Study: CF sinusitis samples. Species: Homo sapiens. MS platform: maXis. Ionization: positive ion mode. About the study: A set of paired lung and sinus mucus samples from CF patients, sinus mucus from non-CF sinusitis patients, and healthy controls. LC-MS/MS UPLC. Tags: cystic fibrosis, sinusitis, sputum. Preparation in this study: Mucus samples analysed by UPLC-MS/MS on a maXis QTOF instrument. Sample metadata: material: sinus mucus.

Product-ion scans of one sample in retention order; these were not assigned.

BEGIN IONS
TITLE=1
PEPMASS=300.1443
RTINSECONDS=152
112.0938 47
129.1046 57
156.0780 82
157.0633 56
163.9709 47
206.0510 43
207.0493 43
210.0988 52
216.9239 58
232.9288 100
END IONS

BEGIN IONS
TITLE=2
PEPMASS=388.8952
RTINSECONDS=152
110.0706 74
113.1096 81
124.0401 81
136.0799 82
149.0234 87
159.0766 100
226.1507 81
274.8912 85
294.8965 77
311.8891 83
END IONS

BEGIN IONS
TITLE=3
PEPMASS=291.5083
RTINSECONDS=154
104.0538 55
127.0485 44
129.1019 100
131.0830 42
155.0474 52
155.1165 61
226.1582 87
259.1515 40
260.9146 57
269.9207 56
END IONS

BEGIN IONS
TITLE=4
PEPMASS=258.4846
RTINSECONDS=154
110.0702 40
124.9739 48
129.1039 52
169.0557 42
200.9250 67
218.9368 61
236.9499 100
248.9434 35
252.9592 40
255.1145 39
END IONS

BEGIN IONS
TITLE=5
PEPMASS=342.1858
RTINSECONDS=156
110.0723 100
129.1029 24
136.0751 25
141.0664 86
156.0789 86
157.1361 24
158.0936 27
169.0632 38
209.1042 72
254.1519 35
END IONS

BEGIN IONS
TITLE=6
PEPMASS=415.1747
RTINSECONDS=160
103.0526 48
110.0733 100
120.0802 76
129.1014 50
130.0874 51
166.0887 93
240.1358 59
294.8533 42
302.1371 43
371.8794 49
END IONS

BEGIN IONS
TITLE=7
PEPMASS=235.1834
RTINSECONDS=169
97.9887 55
110.0717 100
115.0525 73
120.0824 73
134.0982 72
138.0464 47
183.9139 58
199.9237 61
200.9268 66
200.9504 88
END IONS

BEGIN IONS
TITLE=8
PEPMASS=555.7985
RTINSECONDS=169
223.1597 67
251.1502 100
383.2289 41
435.2134 52
457.1761 58
476.9844 42
497.2539 80
515.7679 52
530.7780 56
555.8016 74
END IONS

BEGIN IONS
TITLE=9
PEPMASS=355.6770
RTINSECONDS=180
110.0710 100
120.0823 74
128.1086 90
129.1022 55
164.1057 55
175.1201 63
187.1446 65
289.1338 81
304.1655 63
306.1609 63
END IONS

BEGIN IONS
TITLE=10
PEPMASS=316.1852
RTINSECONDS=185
120.0809 83
129.1032 100
132.1082 61
157.1348 100
160.0975 37
170.0624 40
232.7739 39
240.1142 42
251.2353 39
311.1128 44
END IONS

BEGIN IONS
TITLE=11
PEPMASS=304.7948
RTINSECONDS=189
120.0820 49
129.1028 100
130.0856 53
173.1304 70
184.1070 35
198.0540 50
204.1378 33
276.1152 74
287.1448 56
298.1289 46
END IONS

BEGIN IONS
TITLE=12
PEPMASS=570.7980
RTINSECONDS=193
201.1256 64
304.1560 56
407.2311 58
485.2465 85
515.2532 100
528.7736 66
543.7805 87
551.2704 66
568.7059 61
569.2921 58
END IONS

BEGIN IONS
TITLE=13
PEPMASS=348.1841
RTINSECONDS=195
120.0814 100
166.0867 30
215.1402 41
233.1520 33
251.1187 39
269.1282 61
286.1515 70
289.1371 24
297.1249 26
306.1580 26
END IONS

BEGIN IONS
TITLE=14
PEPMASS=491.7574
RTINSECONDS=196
120.0802 11
187.1093 100
188.1106 7
223.1570 11
251.1523 23
288.1613 5
298.1442 6
417.2177 5
419.2428 5
445.2079 6
END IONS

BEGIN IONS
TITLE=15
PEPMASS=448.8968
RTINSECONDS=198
102.0545 77
110.0726 85
129.1032 73
143.1184 98
156.0782 80
171.1181 64
175.0729 64
260.0895 82
370.2091 100
405.7243 76
END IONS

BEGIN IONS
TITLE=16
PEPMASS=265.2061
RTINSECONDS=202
112.1164 8
198.1570 12
205.1635 11
206.1736 11
207.1630 24
214.1692 9
215.1807 14
235.1766 100
244.1815 27
245.1869 9
END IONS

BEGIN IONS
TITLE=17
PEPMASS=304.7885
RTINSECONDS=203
120.0825 93
186.0565 44
225.0190 46
243.0342 59
244.9186 56
256.9583 45
263.9125 64
280.9326 52
293.0871 100
303.1190 45
END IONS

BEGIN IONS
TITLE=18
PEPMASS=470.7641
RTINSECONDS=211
120.0826 58
200.1401 59
201.1472 22
228.1376 46
233.1673 100
234.1736 34
253.1302 26
400.1992 24
420.7797 24
446.2693 30
END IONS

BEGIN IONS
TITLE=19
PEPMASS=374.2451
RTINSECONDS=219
120.0796 100
129.1022 27
166.0868 59
256.1690 27
290.9058 28
294.9045 35
330.9260 36
336.8716 26
368.2271 27
370.2846 30
END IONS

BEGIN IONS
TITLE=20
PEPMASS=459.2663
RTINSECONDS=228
120.0804 100
169.1359 42
201.1092 69
213.1620 53
230.9224 43
309.0416 54
312.1246 42
335.1533 42
373.0240 42
378.8740 44
END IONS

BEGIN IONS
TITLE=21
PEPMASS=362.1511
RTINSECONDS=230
130.0667 74
136.0752 62
143.0438 62
185.0562 68
203.0646 100
306.1365 63
310.9226 59
338.9110 67
348.1455 56
353.6819 86
END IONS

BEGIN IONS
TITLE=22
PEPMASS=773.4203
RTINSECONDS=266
136.0758 100
264.1542 36
265.1384 34
265.1644 38
417.7147 63
418.2173 58
617.1381 29
673.1649 30
737.3729 35
770.9545 48
END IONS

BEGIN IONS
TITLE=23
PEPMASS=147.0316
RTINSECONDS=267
88.0102 38
106.0111 42
106.9805 54
115.9680 52
116.9366 55
117.0550 67
124.0127 48
133.9800 57
134.1067 43
135.1055 100
END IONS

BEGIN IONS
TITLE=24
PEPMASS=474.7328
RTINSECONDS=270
144.0783 28
345.6793 20
346.6668 59
347.1617 24
360.6637 22
409.1752 23
409.6828 20
418.1916 100
418.6918 62
474.7348 76
END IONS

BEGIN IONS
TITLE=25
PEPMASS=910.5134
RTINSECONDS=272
417.7235 100
418.2198 50
458.2812 52
486.2466 50
524.8223 49
535.0250 52
557.2509 55
682.3644 82
773.0875 52
834.4313 52
END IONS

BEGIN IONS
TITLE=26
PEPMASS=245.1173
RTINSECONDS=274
109.0996 62
144.0282 61
147.0220 58
151.1114 62
173.9293 53
180.9034 55
180.9489 65
183.0512 57
187.9356 66
194.9156 100
END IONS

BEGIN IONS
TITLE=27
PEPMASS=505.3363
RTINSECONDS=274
110.0718 9
162.0221 9
168.0738 9
181.0480 9
203.1474 9
221.1417 8
377.3183 11
405.2571 10
420.8328 9
505.3382 100
END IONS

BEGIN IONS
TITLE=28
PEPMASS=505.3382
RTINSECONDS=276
110.0718 13
157.0949 14
311.6888 14
311.8680 14
359.6542 14
370.8937 12
374.8135 16
377.3763 13
413.3501 12
505.3392 100
END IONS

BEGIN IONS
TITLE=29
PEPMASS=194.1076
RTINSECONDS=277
106.9682 72
134.9434 61
135.0603 61
137.0241 59
140.9654 64
142.9482 84
152.9535 100
154.9570 65
161.0811 68
165.9955 67
END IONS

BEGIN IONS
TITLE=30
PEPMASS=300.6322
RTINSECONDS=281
176.1067 52
186.0631 62
203.1020 52
211.9752 52
212.9214 68
222.1491 74
244.1356 83
252.1162 59
253.1332 100
280.9164 61
END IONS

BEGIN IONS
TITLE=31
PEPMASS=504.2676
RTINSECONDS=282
215.0344 25
263.1266 25
278.9304 22
334.9529 23
343.0067 31
352.8735 24
377.8404 26
460.2603 24
502.4588 34
504.2654 100
END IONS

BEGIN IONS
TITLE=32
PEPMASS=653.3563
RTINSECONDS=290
129.0639 40
133.0891 100
221.1180 75
235.8049 44
261.1251 51
277.1914 41
353.8728 47
441.2932 52
517.8063 41
612.9526 44
END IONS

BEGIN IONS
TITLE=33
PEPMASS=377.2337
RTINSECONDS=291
185.0928 48
192.9920 36
258.8808 50
274.8960 42
276.8863 34
292.9098 41
294.9070 42
308.9098 42
312.9143 100
340.8723 34
END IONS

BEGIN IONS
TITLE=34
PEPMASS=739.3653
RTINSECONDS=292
136.0805 56
155.1007 50
172.1177 54
217.0785 51
217.1262 52
245.0782 100
311.1795 59
382.1622 50
565.1194 81
659.7349 49
END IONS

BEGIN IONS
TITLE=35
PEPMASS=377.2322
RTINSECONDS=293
160.0748 33
227.8869 30
238.1794 32
261.8787 31
272.8875 63
276.8848 42
290.9024 32
294.8998 100
308.9074 56
312.9168 51
END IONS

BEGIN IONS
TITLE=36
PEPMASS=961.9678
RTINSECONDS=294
245.0769 100
293.9996 70
335.2225 46
523.3142 49
638.3242 66
644.2106 51
693.3802 73
821.5342 77
828.7718 52
959.9854 48
END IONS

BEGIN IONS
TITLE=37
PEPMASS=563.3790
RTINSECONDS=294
133.0854 20
370.8766 25
401.8828 21
418.4845 21
426.8517 20
432.3834 23
434.8741 21
476.2805 27
557.3448 22
563.3760 100
END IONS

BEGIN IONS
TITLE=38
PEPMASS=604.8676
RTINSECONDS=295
133.0969 39
177.1091 38
221.1239 40
229.1580 100
267.1124 43
431.7505 39
479.8051 55
491.7756 41
511.8006 43
516.3083 38
END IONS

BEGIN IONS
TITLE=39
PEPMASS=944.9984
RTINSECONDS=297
135.0048 66
202.0935 60
464.1753 62
489.7916 75
606.3433 73
727.2128 86
772.5674 66
799.3591 64
852.1267 95
944.9980 100
END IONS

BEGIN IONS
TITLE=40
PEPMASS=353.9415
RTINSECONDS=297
161.0962 64
177.1038 61
212.9191 61
220.9316 64
290.9296 61
294.9108 100
295.1370 61
305.8974 61
312.9074 67
330.3901 69
END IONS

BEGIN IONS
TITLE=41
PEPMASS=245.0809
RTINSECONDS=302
134.9396 52
144.0473 53
148.9176 59
156.9203 70
164.9280 52
170.9604 52
202.9630 60
209.9402 55
230.9293 100
234.9683 61
END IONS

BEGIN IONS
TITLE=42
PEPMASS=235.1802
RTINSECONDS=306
112.9911 52
128.0665 60
133.0441 60
164.9331 54
178.9147 66
194.9115 53
198.9178 100
204.9401 66
218.9365 77
219.9354 49
END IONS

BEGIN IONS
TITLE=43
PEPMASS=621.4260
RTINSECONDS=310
110.0738 33
144.0735 42
184.0732 38
244.8849 35
270.1460 33
363.0970 35
368.1545 38
412.2583 41
420.8451 34
621.4236 100
END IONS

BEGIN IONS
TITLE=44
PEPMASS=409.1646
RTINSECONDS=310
213.0574 16
213.9734 14
214.9206 15
285.8566 20
334.8669 20
334.8983 14
350.8789 18
352.8740 18
407.2520 15
409.1632 100
END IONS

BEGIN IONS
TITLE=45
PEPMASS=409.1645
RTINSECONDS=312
111.0658 23
121.0702 22
274.8926 32
323.3772 23
352.8693 40
368.8904 26
370.8874 38
373.8740 25
388.8922 33
409.1603 100
END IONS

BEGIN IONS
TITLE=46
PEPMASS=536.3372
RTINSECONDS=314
184.0762 100
229.0963 58
242.1550 53
281.1285 54
312.8353 58
323.1518 54
367.9102 54
391.8285 57
430.7173 72
448.3575 53
END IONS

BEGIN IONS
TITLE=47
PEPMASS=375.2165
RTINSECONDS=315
101.0302 51
198.9576 71
205.1322 48
260.9777 49
276.8873 68
292.9036 83
302.3607 46
312.9080 100
336.8772 49
358.8897 62
END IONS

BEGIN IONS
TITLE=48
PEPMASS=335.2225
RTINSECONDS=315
107.0464 52
156.0067 55
262.9178 63
273.9076 67
276.8901 56
294.9066 60
296.9196 54
308.9157 58
312.9128 57
330.9294 100
END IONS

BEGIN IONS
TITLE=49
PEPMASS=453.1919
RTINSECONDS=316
110.0718 100
161.9435 58
208.9379 48
302.8939 48
332.9563 50
336.8716 57
359.3750 49
360.8214 52
384.1334 50
419.8658 52
END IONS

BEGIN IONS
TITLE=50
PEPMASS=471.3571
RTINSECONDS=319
101.1102 72
129.1039 100
186.1248 56
204.1381 85
211.2071 60
268.2325 42
296.2595 39
346.8842 40
387.8715 40
408.3399 40
END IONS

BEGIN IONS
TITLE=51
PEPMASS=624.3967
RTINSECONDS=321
282.2792 100
283.2782 34
396.2849 34
417.9594 32
420.3512 33
444.3354 44
462.3307 38
477.9890 42
509.7495 32
622.0309 86
END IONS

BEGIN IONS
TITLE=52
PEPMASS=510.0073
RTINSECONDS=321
104.1059 56
278.9337 57
284.0861 54
353.0459 61
368.8919 58
388.8962 100
410.9057 60
418.8469 64
422.2752 54
479.1993 56
END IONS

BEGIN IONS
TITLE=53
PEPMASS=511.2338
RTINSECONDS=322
197.0777 11
276.0991 12
348.0119 13
362.8051 11
371.1927 12
372.7934 14
377.1443 12
392.4512 12
406.1471 12
511.2318 100
END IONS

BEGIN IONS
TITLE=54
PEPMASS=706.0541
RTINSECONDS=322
158.0931 82
159.0993 61
186.0886 100
187.1043 53
233.1627 49
240.1276 47
254.1554 57
313.1768 47
574.7740 47
644.0145 46
END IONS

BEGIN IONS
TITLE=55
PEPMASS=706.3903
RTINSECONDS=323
186.0887 43
229.1591 100
231.1630 32
299.1723 64
387.2054 35
502.2777 36
548.8544 44
635.2907 37
644.0190 46
663.7435 36
END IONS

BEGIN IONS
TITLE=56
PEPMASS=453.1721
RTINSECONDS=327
119.0726 86
257.8843 88
260.9134 86
308.3388 100
311.8715 88
321.8473 89
328.3782 88
339.0229 88
397.8513 92
418.8566 93
END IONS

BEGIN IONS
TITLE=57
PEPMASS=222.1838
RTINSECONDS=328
101.9492 78
110.9777 45
116.9306 99
122.9491 72
134.9413 81
140.9592 100
155.0040 53
161.1265 47
176.9805 76
182.9355 53
END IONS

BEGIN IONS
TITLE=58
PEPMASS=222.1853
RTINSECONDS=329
116.9287 29
116.9447 42
122.9474 48
140.9601 100
150.9552 32
158.9707 64
164.9357 34
176.9821 39
196.9923 32
212.9267 30
END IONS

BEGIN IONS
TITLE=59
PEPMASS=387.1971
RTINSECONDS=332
175.0186 100
231.0721 41
243.0570 33
265.8778 41
281.8932 31
286.8366 34
311.9313 31
328.8906 33
329.8860 31
331.1305 41
END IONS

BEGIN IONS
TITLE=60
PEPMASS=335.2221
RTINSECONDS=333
131.0886 56
134.9423 100
197.0553 67
231.2097 57
256.8925 80
258.8791 82
274.8934 84
291.8936 58
294.9110 71
302.9126 70
END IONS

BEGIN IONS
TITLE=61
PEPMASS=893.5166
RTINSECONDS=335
229.1555 100
230.1584 21
231.1596 14
342.2446 15
393.7099 14
400.2629 15
438.1830 14
576.8705 16
718.2404 20
775.1695 13
END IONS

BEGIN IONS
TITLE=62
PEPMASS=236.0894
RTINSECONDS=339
107.0865 100
110.9751 99
119.0900 42
123.0204 38
135.0820 87
152.9617 39
161.0154 39
199.9321 39
209.9604 40
218.9393 44
END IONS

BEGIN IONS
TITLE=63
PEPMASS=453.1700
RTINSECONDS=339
129.9631 32
184.0759 35
209.0875 32
249.9782 34
269.9203 39
289.9255 37
385.8555 36
392.8337 33
449.2303 41
453.1754 100
END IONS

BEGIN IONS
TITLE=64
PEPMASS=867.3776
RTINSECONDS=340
135.0048 5
453.1703 100
454.1734 23
455.1798 14
463.3353 5
606.9953 4
637.8767 5
676.3598 5
691.2646 5
697.8314 4
END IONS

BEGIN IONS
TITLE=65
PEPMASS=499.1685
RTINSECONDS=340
98.9753 38
124.9910 81
185.0153 53
233.0497 41
259.0698 49
337.1033 44
365.0918 45
437.1964 100
438.1985 63
454.1664 41
END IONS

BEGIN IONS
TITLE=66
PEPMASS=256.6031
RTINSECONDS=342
98.9763 53
135.0800 87
169.0583 58
191.1028 53
200.9418 90
207.1180 57
216.9395 57
222.9456 61
231.9397 54
252.9498 100
END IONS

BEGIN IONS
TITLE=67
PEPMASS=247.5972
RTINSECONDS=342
107.0850 100
108.0881 58
110.9756 57
119.0842 57
124.9890 50
135.0832 94
140.9872 77
173.0956 50
195.0906 45
230.9284 46
END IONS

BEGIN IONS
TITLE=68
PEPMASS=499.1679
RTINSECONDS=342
217.0616 39
269.0695 46
295.0904 41
379.8469 38
398.9159 37
419.3521 40
422.9912 38
437.1980 100
438.1944 58
471.1662 61
END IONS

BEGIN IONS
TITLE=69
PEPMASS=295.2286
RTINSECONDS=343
101.9525 54
119.0986 57
130.0266 54
158.9260 66
176.9529 59
186.9230 63
216.9209 54
231.9336 100
269.9170 76
279.9418 54
END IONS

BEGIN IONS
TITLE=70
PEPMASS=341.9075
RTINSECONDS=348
130.0856 84
246.1854 84
252.1036 100
264.8825 80
281.1685 83
312.9151 78
322.8943 80
324.1937 79
325.1046 82
336.3202 90
END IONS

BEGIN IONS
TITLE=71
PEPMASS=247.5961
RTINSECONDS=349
107.0871 57
110.9776 29
133.0401 32
134.0313 32
135.0803 100
136.0876 28
140.0294 28
140.9866 56
169.0524 35
191.9411 38
END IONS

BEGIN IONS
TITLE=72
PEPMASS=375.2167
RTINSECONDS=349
98.0991 34
180.9489 35
183.9760 42
249.0948 37
254.0983 37
276.8875 100
300.9090 38
326.3401 39
329.8947 37
336.8838 48
END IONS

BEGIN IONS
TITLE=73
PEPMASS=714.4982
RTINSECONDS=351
212.2071 12
264.2739 16
266.2836 13
282.2792 100
283.2811 45
300.2920 33
413.2725 16
414.2722 17
437.1866 12
578.2911 14
END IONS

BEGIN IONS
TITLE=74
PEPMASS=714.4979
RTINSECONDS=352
184.0717 37
253.0715 44
282.2778 100
413.2611 43
435.2062 41
437.2055 41
503.3130 38
529.2312 39
530.2618 51
565.7441 41
END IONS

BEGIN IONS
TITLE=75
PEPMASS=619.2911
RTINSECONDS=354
139.0514 33
203.1389 34
265.0125 40
283.0229 90
337.2831 36
439.2257 42
457.2216 56
459.2617 33
480.9436 52
619.2935 100
END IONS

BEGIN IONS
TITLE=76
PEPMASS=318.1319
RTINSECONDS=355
105.0686 8
121.1008 10
153.0971 8
163.1437 9
169.0997 17
193.9720 7
247.1762 9
273.1111 8
298.3181 20
316.3254 100
END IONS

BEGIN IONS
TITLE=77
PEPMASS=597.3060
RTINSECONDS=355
98.9842 35
155.0115 58
167.0871 39
337.2762 100
338.2754 41
349.1861 36
403.3443 39
462.4806 42
501.7604 42
595.4059 39
END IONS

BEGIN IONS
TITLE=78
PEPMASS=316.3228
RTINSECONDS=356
146.9930 38
154.9149 41
154.9991 36
183.0405 36
194.9155 53
207.0178 36
230.9361 56
272.3004 53
299.3174 42
316.3231 100
END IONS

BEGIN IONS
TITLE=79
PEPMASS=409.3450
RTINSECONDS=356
109.0997 52
120.9981 64
135.1153 50
138.0248 100
147.1188 44
184.0732 41
295.9719 38
312.9162 41
352.8798 47
398.7689 38
END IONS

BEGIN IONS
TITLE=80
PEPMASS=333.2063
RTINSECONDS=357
114.1024 58
123.1153 62
134.9438 55
160.9952 57
204.9298 56
256.8802 81
274.8979 68
276.8974 100
290.9024 55
316.9886 57
END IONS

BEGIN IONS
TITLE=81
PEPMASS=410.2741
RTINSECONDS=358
121.1007 93
138.0212 83
154.0614 65
163.1474 69
254.8634 60
316.8479 83
332.8717 66
334.8593 100
339.2244 81
352.8794 96
END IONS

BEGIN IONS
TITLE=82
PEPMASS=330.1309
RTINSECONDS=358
230.8982 42
260.1168 40
261.9206 41
266.9335 41
269.0774 41
270.9185 48
272.8777 52
299.9065 100
312.9156 41
315.7638 56
END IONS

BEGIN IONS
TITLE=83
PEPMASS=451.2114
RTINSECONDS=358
182.8951 18
268.3107 22
303.9269 23
320.8911 21
338.2171 20
347.0992 21
350.8579 20
357.8674 18
421.2739 19
451.2108 100
END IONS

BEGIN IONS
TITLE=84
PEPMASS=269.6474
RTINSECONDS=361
118.0000 42
128.9860 44
135.0785 58
136.9308 100
154.9396 59
188.9191 52
192.9587 46
223.0547 42
234.9927 43
251.0650 64
END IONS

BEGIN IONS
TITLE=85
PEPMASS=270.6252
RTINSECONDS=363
132.1022 46
135.0048 46
136.9320 100
151.0405 48
181.0802 44
192.9611 91
194.9100 54
212.9180 59
222.9329 50
224.9283 49
END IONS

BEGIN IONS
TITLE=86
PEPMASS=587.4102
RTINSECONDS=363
217.1438 22
218.1404 30
233.1671 100
234.1711 26
261.1627 75
262.1671 48
275.1799 28
343.0989 21
474.0896 21
504.5059 26
END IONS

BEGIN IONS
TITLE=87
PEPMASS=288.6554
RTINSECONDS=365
124.9995 69
177.0111 43
184.0728 100
235.9425 47
237.9951 60
244.0325 48
252.9575 77
256.0062 57
259.9531 50
270.9283 48
END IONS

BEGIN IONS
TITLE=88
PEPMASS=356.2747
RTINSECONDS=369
104.1084 53
147.1209 78
178.1064 49
186.1222 100
218.9187 58
228.2115 47
244.0074 51
276.8888 48
292.2074 60
309.8819 57
END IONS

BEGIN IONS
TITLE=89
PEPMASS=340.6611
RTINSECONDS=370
173.1428 67
194.9114 70
201.9125 74
252.9111 92
252.9822 67
256.9022 71
274.0921 72
274.9944 70
299.8983 69
338.0451 100
END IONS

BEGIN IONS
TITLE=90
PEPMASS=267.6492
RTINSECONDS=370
98.9842 40
118.9237 26
124.9997 23
131.0020 23
136.9332 51
154.9437 17
162.9472 37
166.0609 24
184.0728 100
240.1017 39
END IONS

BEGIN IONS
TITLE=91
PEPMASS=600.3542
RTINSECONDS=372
122.0606 26
140.0717 33
152.0705 43
206.0997 39
220.0408 24
276.0635 29
339.2914 100
516.3082 100
517.3178 49
558.2144 24
END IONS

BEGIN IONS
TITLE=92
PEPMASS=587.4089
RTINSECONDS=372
146.9845 15
233.1666 50
234.1712 12
259.1760 12
260.1920 18
261.1602 100
276.1848 18
459.2487 20
460.2492 15
518.3198 13
END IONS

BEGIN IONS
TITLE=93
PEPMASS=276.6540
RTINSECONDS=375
104.1058 92
134.9423 63
136.9290 55
152.9507 60
158.0403 72
162.9481 74
180.9537 62
184.0719 100
192.9617 56
193.9803 60
END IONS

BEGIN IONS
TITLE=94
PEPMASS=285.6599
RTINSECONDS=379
104.1102 66
112.9906 51
136.9333 35
158.0409 29
180.9591 49
184.0746 100
222.0215 43
252.0309 32
268.3045 28
280.9399 28
END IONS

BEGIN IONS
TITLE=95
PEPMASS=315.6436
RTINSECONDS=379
142.0620 41
159.0576 44
184.0745 75
203.9254 38
212.9238 43
240.1018 100
250.9452 39
259.1451 55
295.2016 40
298.9149 46
END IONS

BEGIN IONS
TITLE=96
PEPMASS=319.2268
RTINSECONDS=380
163.9556 46
170.9644 52
189.1215 68
192.9616 100
210.9738 47
216.9773 47
245.1372 51
278.9072 53
314.9332 46
316.9035 60
END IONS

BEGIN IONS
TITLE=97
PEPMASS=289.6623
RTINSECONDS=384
104.1099 36
136.9324 38
166.0647 37
184.0751 100
192.9601 59
197.9111 29
210.9679 48
213.9429 28
228.9799 49
237.9904 36
END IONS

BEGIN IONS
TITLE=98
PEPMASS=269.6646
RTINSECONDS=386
112.9932 50
138.9604 47
151.9174 46
155.1428 44
166.0263 47
180.9561 70
184.0718 62
185.0884 51
209.9315 52
210.9685 100
END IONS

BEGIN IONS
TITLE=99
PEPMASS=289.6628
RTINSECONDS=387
139.0326 50
184.0757 100
185.0799 58
192.9587 68
240.0971 47
254.9947 68
256.0067 80
257.0062 47
258.0424 47
261.1578 54
END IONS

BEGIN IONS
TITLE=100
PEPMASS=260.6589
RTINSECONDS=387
104.1067 90
118.9213 37
136.9318 71
162.9468 100
180.9587 42
184.0740 76
192.9579 51
218.9351 37
228.9783 41
254.9539 50
END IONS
